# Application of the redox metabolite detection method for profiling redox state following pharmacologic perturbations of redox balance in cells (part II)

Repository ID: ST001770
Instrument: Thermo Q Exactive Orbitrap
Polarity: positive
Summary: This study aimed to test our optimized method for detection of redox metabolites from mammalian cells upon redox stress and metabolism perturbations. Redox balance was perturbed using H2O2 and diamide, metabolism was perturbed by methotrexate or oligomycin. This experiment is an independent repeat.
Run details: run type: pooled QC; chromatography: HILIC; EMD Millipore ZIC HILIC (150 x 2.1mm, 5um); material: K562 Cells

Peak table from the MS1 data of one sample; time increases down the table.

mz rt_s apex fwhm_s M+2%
752.511 10 4.1e4 55 -
441.270 10 4.1e4 16 -
182.190 10 3.6e4 9 -
223.063 11 4.6e4 18 -
102.124 11 4.6e4 22 -
153.127 13 5.0e4 30 -
212.084 14 3.2e4 16 -
301.284 16 4.0e4 15 -
317.279 16 3.9e4 12 -
75.102 17 1.2e5 7 -
251.070 17 4.0e4 12 -
289.273 17 3.5e4 31 -
457.309 17 3.1e4 12 -
214.227 17 3.0e4 12 -
177.045 19 4.9e4 43 -
665.463 19 4.7e4 33 -
577.412 19 4.3e4 15 -
464.143 19 4.1e4 33 -
475.381 19 3.8e4 10 -
183.101 19 3.7e4 24 -
306.299 20 4.3e4 21 -
758.218 22 4.5e4 58 -
162.929 22 4.2e4 10 -
202.921 22 4.1e4 12 -
80.049 22 3.9e4 25 -
236.072 23 4.3e4 44 -
394.188 23 3.1e4 19 -
304.175 25 4.8e4 69 -
150.026 25 3.9e4 19 -
214.253 26 5.4e4 33 -
493.407 26 4.8e4 10 -
514.359 26 4.5e4 25 -
88.112 26 4.0e4 24 -
512.414 26 3.3e4 18 -
490.280 26 3.2e4 15 -
386.263 26 2.9e4 9 -
74.080 29 1.9e5 31 -
153.050 29 4.2e4 43 -
403.304 29 3.5e4 10 -
196.126 29 2.9e4 15 -
256.058 31 4.1e4 41 -
152.118 31 3.7e4 25 -
138.055 31 3.7e4 12 -
185.117 31 3.6e4 28 -
385.178 31 2.6e4 9 -
138.091 34 4.2e4 24 -
240.084 34 4.0e4 12 -
322.294 34 3.8e4 30 -
232.169 34 3.6e4 15 -
215.076 35 6.1e4 46 -
149.013 35 5.3e4 50 -
217.107 35 3.8e4 9 -
115.075 35 3.7e4 31 -
684.574 35 3.5e4 30 -
372.100 35 3.2e4 9 -
340.881 37 5.7e4 34 -
214.099 37 4.9e4 43 -
428.336 37 3.5e4 15 -
550.217 38 4.5e4 33 -
130.154 38 4.2e4 10 -
278.202 38 4.1e4 21 -
226.936 38 4.0e4 25 -
124.082 38 3.5e4 12 -
223.180 38 3.1e4 22 -
115.964 40 5.1e4 34 -
202.921 40 4.8e4 19 -
314.146 40 4.5e4 10 -
156.149 40 4.0e4 16 -
170.129 40 3.8e4 13 -
279.179 40 3.6e4 12 -
634.450 40 3.4e4 21 -
416.372 41 4.2e4 43 -
262.143 41 2.9e4 22 -
178.035 43 4.7e4 57 -
424.362 43 4.3e4 15 -
280.162 43 3.6e4 28 -
274.273 43 2.6e4 9 -
380.336 44 4.6e4 15 -
200.164 44 4.6e4 60 -
112.112 44 4.4e4 40 -
144.174 44 4.3e4 65 -
270.315 44 4.2e4 15 -
229.235 44 3.9e4 12 -
226.097 44 3.5e4 30 -
224.164 44 2.8e4 16 -
684.200 46 5.3e4 80 -
253.179 46 4.4e4 51 -
136.112 46 4.3e4 54 -
468.388 46 4.2e4 24 -
135.080 46 3.7e4 12 -
266.196 46 3.4e4 16 -
365.206 46 3.4e4 12 -
709.513 46 3.4e4 12 -
339.311 46 3.3e4 19 -
111.055 46 3.2e4 9 -
478.388 47 4.6e4 54 -
236.112 47 3.9e4 25 -
112.087 47 3.9e4 18 -
322.258 47 3.8e4 18 -
116.053 47 3.7e4 22 -
294.227 47 3.7e4 42 -
240.170 47 3.3e4 19 -
253.923 49 4.8e4 30 -
327.077 49 2.6e4 10 -
489.360 50 4.0e4 31 -
249.205 50 3.2e4 15 -
306.180 52 4.4e4 18 -
179.063 52 3.7e4 13 -
740.636 52 3.6e4 14 -
196.126 52 3.5e4 22 -
394.237 52 3.4e4 10 -
421.321 52 3.3e4 30 -
235.180 52 3.0e4 10 -
80.049 52 2.8e4 9 -
239.231 53 5.3e4 51 -
161.107 53 4.6e4 55 -
150.027 53 3.8e4 15 -
306.300 53 3.8e4 21 -
206.066 53 3.7e4 40 -
437.344 53 3.1e4 14 -
207.017 53 3.0e4 12 -
318.154 53 3.0e4 16 -
240.084 55 4.3e4 21 -
73.065 55 4.1e4 19 -
200.863 55 3.9e4 13 -
130.164 55 3.7e4 29 -
685.201 55 3.6e4 9 -
168.977 55 3.6e4 30 -
466.409 55 3.1e4 12 -
112.076 55 3.0e4 10 -
107.967 56 6.4e4 27 -
269.866 56 5.8e4 19 -
177.054 56 3.9e4 45 -
153.127 56 3.8e4 15 -
467.204 56 3.6e4 13 -
84.044 56 3.5e4 8 -
314.146 56 3.4e4 8 -
441.270 56 3.2e4 16 -
151.086 56 3.1e4 27 -
309.858 56 2.7e4 14 -
210.181 58 1.6e5 31 -
577.412 58 3.9e4 29 -
514.359 58 3.2e4 15 -
376.305 58 3.1e4 10 -
197.153 59 4.1e4 39 -
233.174 59 4.0e4 13 -
168.123 59 3.8e4 33 -
74.114 61 1.5e5 28 -
162.907 61 1.3e5 44 -
284.813 61 6.4e4 7 -
247.884 61 6.2e4 22 -
400.305 61 6.1e4 85 -
710.590 61 4.0e4 18 -
322.294 61 3.8e4 9 -
127.075 61 3.4e4 41 -
227.183 61 3.2e4 34 -
166.107 65 4.9e4 11 -
392.167 65 4.9e4 18 -
424.362 65 4.1e4 28 -
328.232 69 4.7e4 17 -
98.096 69 4.5e4 31 -
376.059 69 4.1e4 44 -
131.118 69 3.6e4 13 -
74.113 72 1.4e5 26 -
257.153 72 6.8e4 31 -
200.863 72 5.3e4 24 -
183.101 72 4.1e4 31 -
306.180 72 4.0e4 17 -
533.386 72 3.8e4 49 -
758.218 72 3.7e4 11 -
373.994 74 5.0e4 40 -
153.127 74 3.8e4 17 -
253.179 74 3.4e4 11 -
250.188 76 4.3e4 11 -
468.298 76 4.2e4 11 -
371.162 76 4.1e4 15 -
236.072 76 4.0e4 24 -
340.881 76 3.3e4 9 -
150.026 76 3.0e4 15 -
274.910 78 8.9e4 28 -
256.175 78 6.1e4 24 -
400.243 78 5.0e4 26 -
139.112 78 4.7e4 22 -
446.346 78 4.3e4 13 -
230.174 78 4.2e4 26 -
126.091 78 4.0e4 9 -
136.075 78 3.8e4 22 -
304.299 78 3.8e4 11 -
217.107 78 3.2e4 15 -
166.134 78 2.9e4 9 -
308.205 78 2.7e4 9 -
224.881 80 1.1e5 42 -
141.091 80 5.2e4 45 -
194.140 80 4.5e4 24 -
492.453 80 3.9e4 9 -
403.305 80 3.4e4 15 -
708.511 83 7.2e4 88 -
171.185 83 4.9e4 15 -
126.055 83 4.2e4 17 -
202.921 83 3.6e4 9 -
172.133 85 6.2e4 24 -
125.096 85 4.2e4 13 -
361.365 85 3.8e4 20 -
73.065 85 3.7e4 20 -
116.070 85 3.6e4 20 -
80.049 85 3.4e4 9 -
752.511 85 3.3e4 15 -
468.388 85 3.2e4 9 -
186.944 87 5.5e4 24 -
261.120 87 5.3e4 22 -
132.065 87 4.7e4 13 -
112.112 87 4.7e4 28 -
214.099 87 4.5e4 11 -
256.058 87 4.4e4 13 -
290.883 87 4.2e4 11 -
710.590 87 3.8e4 17 -
252.122 87 3.7e4 11 -
212.164 87 3.5e4 11 -
332.279 87 3.2e4 13 -
146.173 87 2.8e4 13 -
125.107 89 5.1e4 9 -
376.059 89 4.3e4 20 -
399.393 89 4.2e4 20 -
213.159 89 4.0e4 13 -
621.438 89 3.8e4 17 -
233.174 89 3.3e4 11 -
74.079 91 1.3e5 37 -
238.199 91 1.1e5 46 -
273.253 91 7.3e4 28 -
185.184 91 5.4e4 15 -
137.107 91 5.4e4 9 -
178.035 91 4.1e4 13 -
101.060 91 4.0e4 20 -
229.199 91 4.0e4 15 -
200.164 91 3.9e4 13 -
446.347 91 3.8e4 11 -
138.091 91 3.1e4 9 -
74.101 93 7.5e4 11 -
399.346 93 4.8e4 26 -
186.149 93 4.5e4 26 -
97.991 93 4.4e4 22 -
371.100 100 1.9e5 17 -
89.840 100 1.7e5 9 -
646.612 100 1.6e5 13 -
864.613 100 1.5e5 9 -
86.950 100 1.5e5 11 -
82.950 100 8.9e4 9 -
674.510 102 1.8e5 11 -
740.554 102 1.7e5 11 -
223.063 102 1.4e5 22 -
190.145 102 1.3e5 11 -
87.621 102 1.2e5 13 -
87.174 102 1.1e5 9 -
82.730 102 1.1e5 9 -
78.615 102 1.1e5 11 -
82.952 102 1.1e5 13 -
78.614 102 9.5e4 9 -
125.000 104 1.8e5 11 -
692.520 104 1.6e5 15 -
78.286 104 1.3e5 9 -
752.516 104 1.2e5 13 -
74.113 104 1.2e5 52 -
787.662 106 1.8e5 11 -
722.595 106 1.6e5 11 -
78.173 106 1.6e5 13 -
211.199 106 1.1e5 106 -
843.663 106 8.8e4 11 -
281.137 106 7.4e4 9 -
111.091 109 1.6e5 32 -
725.555 109 1.6e5 19 -
332.206 109 1.5e5 9 -
482.323 109 1.5e5 15 -
142.122 109 1.2e5 104 -
192.138 109 1.2e5 91 -
459.415 109 1.1e5 59 -
444.331 109 9.2e4 136 -
119.089 109 8.0e4 13 -
125.071 109 7.5e4 9 -
345.274 111 1.7e5 11 -
288.289 111 1.3e5 19 -
474.378 111 1.1e5 11 -
799.541 111 8.9e4 11 -
482.404 111 7.7e4 11 -
198.127 113 1.4e5 336 -
399.249 113 1.1e5 143 -
209.153 113 1.1e5 19 -
394.351 113 6.1e4 11 -
798.537 115 1.9e5 35 -
163.075 115 1.1e5 19 -
376.305 115 1.0e5 9 -
824.554 115 1.0e5 9 -
309.226 115 8.6e4 9 -
657.233 115 8.2e4 9 -
482.359 115 7.2e4 13 -
494.323 115 6.7e4 13 -
113.059 117 1.6e5 17 -
273.253 117 9.6e4 24 -
330.008 117 8.7e4 15 -
125.036 117 6.7e4 9 -
149.059 119 1.6e5 13 -
251.185 119 1.5e5 26 -
91.053 119 1.3e5 9 -
822.558 119 8.0e4 35 -
220.133 119 7.9e4 13 -
274.273 119 7.5e4 11 -
669.203 119 7.4e4 11 -
272.258 119 6.7e4 11 -
476.306 122 1.1e5 11 -
532.083 122 9.8e4 11 -
195.101 122 8.9e4 121 -
152.128 122 7.5e4 57 -
513.356 122 7.2e4 50 -
432.279 124 1.8e5 11 -
664.461 124 1.0e5 134 -
172.181 124 9.6e4 43 -
147.091 124 9.5e4 63 -
238.199 124 8.7e4 56 -
800.613 124 6.6e4 13 -
429.278 124 6.5e4 61 -
289.247 126 1.7e5 9 -
149.117 126 7.9e4 11 -
383.217 126 7.5e4 9 -
300.289 126 6.1e4 9 -
73.065 126 5.2e4 35 -
446.347 126 4.9e4 9 -
308.169 126 4.9e4 7 -
619.162 126 4.0e4 11 -
193.143 128 8.0e4 44 -
193.170 128 7.3e4 91 -
168.157 128 7.2e4 24 -
465.376 128 5.4e4 20 -
183.101 128 5.2e4 15 -
456.306 128 5.2e4 15 -
219.195 130 8.7e4 130 -
186.196 130 8.0e4 46 -
315.264 130 8.0e4 9 -
212.164 130 8.0e4 11 -
172.133 130 6.2e4 52 -
193.133 130 5.2e4 9 -
102.091 130 4.4e4 9 -
261.120 132 9.2e4 13 -
125.084 132 6.7e4 17 -
167.106 132 5.7e4 39 -
214.180 132 4.5e4 11 -
230.175 132 4.3e4 33 -
98.984 132 3.8e4 31 -
180.102 135 1.6e5 11 -
312.227 135 1.2e5 22 -
195.185 135 7.2e4 13 -
101.060 135 4.2e4 28 -
146.154 135 3.9e4 9 -
227.175 137 1.2e5 30 -
354.284 137 6.1e4 33 -
684.201 137 5.8e4 28 -
212.084 137 4.8e4 35 -
143.106 137 4.5e4 33 -
164.930 137 4.2e4 11 -
155.118 137 3.7e4 11 -
816.640 137 3.5e4 11 -
158.117 139 8.9e4 59 -
257.153 139 7.0e4 31 -
212.149 139 6.9e4 15 -
214.099 139 5.5e4 37 -
588.502 139 5.0e4 11 -
86.060 139 5.0e4 15 -
141.091 139 4.9e4 13 -
199.217 139 4.4e4 15 -
128.107 139 4.4e4 22 -
112.112 139 4.2e4 15 -
561.473 139 4.1e4 13 -
204.087 139 3.7e4 13 -
130.086 139 3.6e4 11 -
502.373 139 3.6e4 13 -
285.946 141 6.5e4 13 -
274.910 141 5.0e4 24 -
182.190 141 3.1e4 9 -
125.071 143 1.0e5 113 -
74.079 143 8.3e4 83 -
149.060 143 5.0e4 13 -
308.069 143 3.1e4 9 -
194.140 145 5.8e4 41 -
193.158 145 4.4e4 15 -
472.363 145 4.3e4 15 -
179.126 145 3.9e4 9 -
294.227 145 3.4e4 13 -
160.075 148 1.6e5 11 -
100.076 148 6.4e4 89 -
195.185 148 6.0e4 28 -
82.014 148 5.6e4 20 -
153.091 148 3.8e4 11 -
290.268 148 3.5e4 9 -
168.138 148 3.4e4 9 -
127.039 150 6.2e4 9 -
86.060 150 5.8e4 28 -
169.122 150 5.5e4 33 -
611.183 150 5.0e4 28 -
123.117 150 4.5e4 22 -
139.112 150 4.1e4 28 -
272.258 150 3.8e4 17 -
365.206 150 3.7e4 11 -
